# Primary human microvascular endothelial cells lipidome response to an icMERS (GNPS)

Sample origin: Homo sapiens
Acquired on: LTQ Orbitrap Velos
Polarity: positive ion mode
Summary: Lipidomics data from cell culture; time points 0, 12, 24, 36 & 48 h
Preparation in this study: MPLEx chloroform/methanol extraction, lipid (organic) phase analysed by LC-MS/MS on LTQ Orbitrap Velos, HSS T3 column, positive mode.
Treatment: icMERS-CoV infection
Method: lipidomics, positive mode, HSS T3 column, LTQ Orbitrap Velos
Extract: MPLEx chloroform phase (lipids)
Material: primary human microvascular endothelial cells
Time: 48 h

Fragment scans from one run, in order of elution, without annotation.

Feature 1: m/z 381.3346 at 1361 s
149.082 377
203.214 330
241.186 315
259.175 1466
269.164 374
321.330 375
325.184 609
335.273 1348
345.382 840
363.308 10000

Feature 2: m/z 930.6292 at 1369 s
283.237 3699
283.926 152
287.035 163
481.243 116
631.337 282
825.778 144
869.514 201
870.589 126
895.743 133
913.652 10000

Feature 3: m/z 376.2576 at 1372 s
113.044 3102
123.131 612
131.110 10000
149.184 871
293.251 2140
302.169 2491
320.278 1477
331.317 1293
341.315 1127
359.225 2931

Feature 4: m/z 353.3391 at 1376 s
109.134 5833
123.153 6288
151.168 7928
179.194 2154
191.209 3400
193.250 6123
309.360 2452
317.355 5818
335.355 10000
336.354 2711

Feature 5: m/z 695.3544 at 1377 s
311.298 1757
439.006 630
475.549 1169
565.360 782
635.399 3118
639.384 2239
665.298 1694
677.609 1215
678.500 10000
687.078 2998

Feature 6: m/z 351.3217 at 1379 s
109.120 392
127.084 1648
151.127 440
191.194 343
239.214 10000
239.862 470
293.306 829
295.311 292
315.304 458
333.353 3398

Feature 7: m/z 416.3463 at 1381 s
297.308 6572
336.374 1705
358.436 1865
360.152 2068
361.286 1309
380.408 1120
381.343 2299
397.745 1131
398.438 7534
399.334 10000

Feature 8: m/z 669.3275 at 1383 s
181.025 286
301.155 353
313.119 262
369.181 5005
433.153 410
557.204 1937
583.255 409
613.265 10000
639.318 562
669.328 8418

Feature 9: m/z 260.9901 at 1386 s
135.050 3997
149.139 4136
163.125 2441
177.103 3928
187.197 1156
191.106 2889
205.132 4219
215.187 1066
243.201 10000
244.277 1015

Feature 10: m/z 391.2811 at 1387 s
123.065 2024
149.063 4417
151.199 2175
166.999 1274
191.152 1736
195.170 1570
279.081 5449
333.306 1765
335.241 1584
373.313 10000

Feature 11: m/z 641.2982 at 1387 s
181.025 2034
369.181 2874
370.184 5156
371.186 5073
435.157 1220
528.188 2059
529.190 3188
584.249 3247
585.253 10000
613.329 6431

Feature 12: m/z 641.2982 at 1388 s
370.169 479
583.378 686
584.270 3367
585.273 9634
596.512 635
611.392 483
612.362 622
613.368 10000
623.392 1053
624.399 938

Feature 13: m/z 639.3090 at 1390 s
369.181 2063
394.088 697
395.090 614
433.152 406
526.181 1338
527.184 2979
582.243 2069
583.246 10000
611.323 1521
639.311 2175

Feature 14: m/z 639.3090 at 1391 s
369.202 323
433.130 102
526.205 132
527.195 316
581.390 159
582.556 3232
583.281 10000
583.943 189
611.343 3123
621.312 164

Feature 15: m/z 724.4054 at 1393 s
364.239 1755
539.496 1216
636.605 1360
638.409 4629
661.545 1740
679.487 2007
689.566 1471
706.565 5820
707.485 10000
715.603 6978

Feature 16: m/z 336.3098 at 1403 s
112.095 2343
184.055 352
212.239 396
224.197 10000
226.246 345
238.285 335
240.256 486
301.278 2791
318.324 1285
319.298 8457

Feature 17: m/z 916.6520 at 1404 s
227.240 295
309.273 4585
309.945 206
335.375 251
353.286 591
441.293 453
637.371 1572
855.630 298
856.694 1249
899.701 10000

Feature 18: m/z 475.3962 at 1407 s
209.188 280
321.314 1559
363.245 5005
364.286 783
401.229 245
403.385 530
419.202 10000
457.342 644
460.390 1246
461.502 253

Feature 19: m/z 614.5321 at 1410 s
140.063 416
460.404 1204
475.400 2546
476.419 634
501.390 771
502.420 10000
503.428 1820
596.488 4009
597.441 1295
599.548 318

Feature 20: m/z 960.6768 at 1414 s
227.265 236
309.238 4800
335.250 337
353.259 692
441.249 603
660.326 352
661.410 538
899.804 314
943.029 1298
943.763 10000

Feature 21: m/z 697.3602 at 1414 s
102.127 274
133.085 1033
177.111 157
283.258 188
309.277 10000
310.281 7207
369.179 150
376.256 273
525.147 130
599.249 125

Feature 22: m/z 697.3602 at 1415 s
283.338 371
309.309 2430
310.328 1714
323.362 529
610.470 870
637.518 1372
639.531 827
678.923 394
679.703 4612
680.602 10000

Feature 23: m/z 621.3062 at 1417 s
322.295 278
353.158 800
415.203 192
509.334 287
545.525 277
565.273 10000
566.245 2386
575.625 210
603.559 451
612.325 350

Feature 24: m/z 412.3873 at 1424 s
141.159 4993
159.153 3447
227.174 2722
239.110 6911
283.274 2412
356.300 3284
370.343 1674
376.385 4689
394.410 10000
395.400 7538

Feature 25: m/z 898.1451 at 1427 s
227.270 285
339.982 1671
496.061 363
524.127 10000
542.126 4153
543.146 125
868.404 649
880.570 497
881.214 1235
881.837 249

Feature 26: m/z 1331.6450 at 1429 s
695.511 6554
1013.214 5878
1104.547 5972
1112.517 7465
1141.518 8050
1173.605 10000
1219.545 7658
1295.941 7857
1300.220 8069
1313.763 5019

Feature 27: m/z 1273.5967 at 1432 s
170.118 467
337.022 2245
393.083 3059
419.104 537
469.106 757
525.178 5244
581.240 10000
628.348 461
706.671 503
1024.980 462

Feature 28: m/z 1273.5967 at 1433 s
469.191 252
525.216 1357
581.275 4009
637.359 10000

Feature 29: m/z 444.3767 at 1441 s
318.260 2965
381.259 2156
388.290 4338
389.314 2222
399.408 1301
409.317 2247
426.312 10000
427.321 9225
435.270 2449
435.984 2216

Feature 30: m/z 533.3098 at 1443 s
377.349 985
405.344 1507
419.342 1185
420.291 5810
421.292 4194
475.430 1956
487.462 1066
497.439 1016
515.424 10000
516.349 1964
